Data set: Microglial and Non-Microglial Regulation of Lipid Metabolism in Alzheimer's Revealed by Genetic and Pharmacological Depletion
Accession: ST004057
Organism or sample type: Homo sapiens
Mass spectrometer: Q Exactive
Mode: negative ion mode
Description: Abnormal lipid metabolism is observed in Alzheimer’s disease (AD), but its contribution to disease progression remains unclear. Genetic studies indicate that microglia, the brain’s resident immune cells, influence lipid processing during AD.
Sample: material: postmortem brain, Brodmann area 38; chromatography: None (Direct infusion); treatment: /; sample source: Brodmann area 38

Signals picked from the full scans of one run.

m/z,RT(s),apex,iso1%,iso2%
834.480,129,5.3e4,-,-
840.565,130,2.8e5,-,-
812.573,130,8.0e4,-,-
722.965,130,5.8e4,-,-
843.427,130,6.3e4,-,-
708.941,132,8.0e4,-,-
750.476,132,5.0e4,-,-
687.289,132,4.5e4,-,-
933.645,132,1.5e5,-,-
804.510,132,1.4e5,-,-
859.521,132,1.2e5,-,-
842.584,132,1.1e5,-,-
590.946,132,1.0e5,-,-
791.931,132,8.9e4,-,-
591.945,132,8.0e4,-,-
806.491,132,7.7e4,-,-
772.521,132,7.5e4,-,-
576.443,132,6.8e4,-,-
797.542,132,6.8e4,-,-
856.503,132,6.7e4,-,-
728.898,132,6.5e4,-,-
660.547,132,5.7e4,-,-
728.554,132,5.5e4,-,-
959.415,132,5.3e4,-,-
909.418,132,5.3e4,-,-
954.834,132,5.0e4,-,-
673.388,132,4.9e4,-,-
789.540,133,4.4e6,-,-
778.507,133,1.6e6,44,-
888.615,133,1.5e6,-,-
824.537,133,6.4e5,-,-
904.610,133,5.8e5,-,-
906.626,133,5.5e5,-,-
816.569,133,5.3e5,-,-
902.631,133,5.0e5,-,-
642.940,133,3.9e5,-,-
750.537,133,3.8e5,-,-
916.647,133,3.6e5,-,-
815.557,133,3.5e5,-,-
747.511,133,3.4e5,-,-
774.539,133,3.1e5,-,-
840.566,133,3.1e5,-,-
861.542,133,2.8e5,62,-
737.989,133,2.7e5,121,-
836.571,133,2.6e5,67,21
777.558,133,2.6e5,78,-
758.527,133,2.6e5,-,-
834.578,133,2.5e5,-,-
749.989,133,2.4e5,-,-
833.546,133,2.3e5,-,-
913.573,133,2.2e5,-,-
888.552,133,2.2e5,-,-
724.981,133,2.1e5,114,-
882.521,133,2.1e5,-,-
886.599,133,2.1e5,65,-
800.537,133,1.9e5,-,-
761.509,133,1.9e5,-,-
748.981,133,1.7e5,-,-
681.437,133,1.6e5,-,-
759.933,133,1.6e5,-,-
794.562,133,1.6e5,69,-
628.366,133,1.6e5,-,-
911.557,133,1.5e5,-,-
851.557,133,1.5e5,-,-
764.517,133,1.5e5,45,-
858.919,133,1.4e5,52,-
565.278,133,1.4e5,-,-
807.529,133,1.3e5,-,-
746.506,133,1.3e5,-,-
786.559,133,1.3e5,-,-
751.500,133,1.2e5,-,-
573.307,133,1.2e5,-,-
580.958,133,1.2e5,-,-
712.982,133,1.2e5,-,-
608.947,133,1.1e5,-,-
728.005,133,1.1e5,46,-
682.584,133,1.1e5,52,-
680.951,133,9.8e4,-,-
995.550,133,9.6e4,-,-
593.366,133,9.3e4,-,-
745.496,133,9.3e4,-,-
876.616,133,9.2e4,-,-
921.645,133,9.0e4,-,-
830.526,133,8.9e4,55,-
821.509,133,8.6e4,-,-
942.800,133,8.4e4,-,-
605.868,133,8.2e4,-,-
711.471,133,7.6e4,-,-
734.965,133,7.5e4,-,-
890.924,133,7.5e4,-,-
810.554,133,7.5e4,73,-
916.492,133,7.3e4,-,-
808.563,133,7.3e4,-,-
699.490,133,7.1e4,-,-
905.510,133,6.9e4,-,-
710.463,133,6.5e4,-,-
826.509,133,6.5e4,-,-
726.434,133,6.2e4,-,-
678.459,133,6.2e4,-,-
592.305,133,6.1e4,-,-
850.922,133,6.0e4,-,-
678.398,133,5.9e4,124,-
879.599,133,5.9e4,-,-
980.559,133,5.8e4,-,-
889.572,133,5.8e4,-,-
847.525,133,5.7e4,-,-
788.575,133,5.7e4,-,-
781.527,133,5.6e4,-,-
565.534,133,5.4e4,-,-
802.509,133,5.1e4,-,-
892.636,133,4.9e4,-,-
617.867,133,4.9e4,-,-
976.776,133,4.8e4,-,-
661.540,133,4.6e4,-,-
852.568,133,2.5e5,61,-
808.506,133,2.3e5,-,-
673.475,133,1.9e5,44,-
802.553,133,1.8e5,57,-
792.548,133,1.7e5,50,-
735.974,133,1.2e5,-,-
869.546,133,7.4e4,-,-
726.365,133,7.3e4,-,-
780.944,133,7.3e4,-,-
865.495,133,6.7e4,-,-
721.496,133,6.6e4,-,-
892.525,133,6.2e4,-,-
592.860,133,6.1e4,-,-
587.366,133,5.8e4,-,-
700.933,133,5.7e4,-,-
893.423,133,5.2e4,-,-
581.509,133,5.2e4,-,-
699.472,133,5.0e4,-,-
735.289,133,5.0e4,-,-
744.511,133,4.7e4,-,-
692.461,133,4.7e4,-,-
628.905,133,4.6e4,-,-
743.536,133,4.6e4,-,-
558.950,134,1.2e5,-,-
740.004,134,1.1e5,-,-
617.941,134,1.1e5,-,-
710.439,134,1.1e5,-,-
762.996,134,6.4e4,-,-
780.524,134,5.4e4,-,-
907.525,134,4.8e4,-,-
601.947,134,4.7e4,-,-
983.838,134,5.5e4,-,-
817.528,135,5.8e4,-,-
924.919,135,5.7e4,-,-
819.510,136,5.3e4,-,-
901.619,136,4.6e4,-,-
566.948,137,7.4e4,-,-
650.937,137,5.7e4,-,-
574.952,138,5.6e4,-,-
702.509,138,5.7e4,-,-
752.554,138,5.2e4,-,-
659.941,139,2.8e5,-,-
577.450,139,7.2e4,-,-
826.547,139,7.1e4,-,-
578.909,139,5.8e4,-,-
874.923,139,5.4e4,-,-
600.488,139,4.8e4,-,-
628.905,139,4.7e4,-,-
643.442,139,1.3e5,-,-
560.449,139,1.1e5,-,-
575.952,139,7.8e4,-,-
700.411,139,6.5e4,-,-
617.365,139,5.4e4,112,-
687.289,139,4.9e4,-,-
850.923,139,4.7e4,-,-
559.948,140,4.8e5,-,-
840.566,140,3.1e5,-,-
691.939,140,1.1e5,-,-
602.313,140,1.0e5,-,-
588.274,140,8.8e4,-,-
658.376,140,7.5e4,-,-
567.530,140,6.4e4,-,-
756.930,140,5.7e4,-,-
626.440,140,5.6e4,-,-
778.895,140,5.4e4,-,-
843.427,140,5.4e4,-,-
562.259,140,5.3e4,-,-
696.473,140,4.9e4,-,-
846.542,140,4.8e4,-,-
672.875,140,6.2e4,-,-
592.943,143,3.7e5,-,-
606.374,143,1.3e5,-,-
723.472,143,1.2e5,-,-
728.898,143,6.5e4,-,-
867.924,143,5.1e4,-,-
810.559,146,6.6e4,-,-
841.926,146,4.8e4,-,-
708.931,147,6.1e4,-,-
984.817,147,4.9e4,-,-
713.989,147,1.3e5,-,-
564.530,147,1.3e5,-,-
690.939,147,1.1e5,-,-
743.435,147,1.1e5,-,-
650.397,147,7.4e4,-,-
595.883,147,7.3e4,-,-
900.615,147,7.2e4,-,-
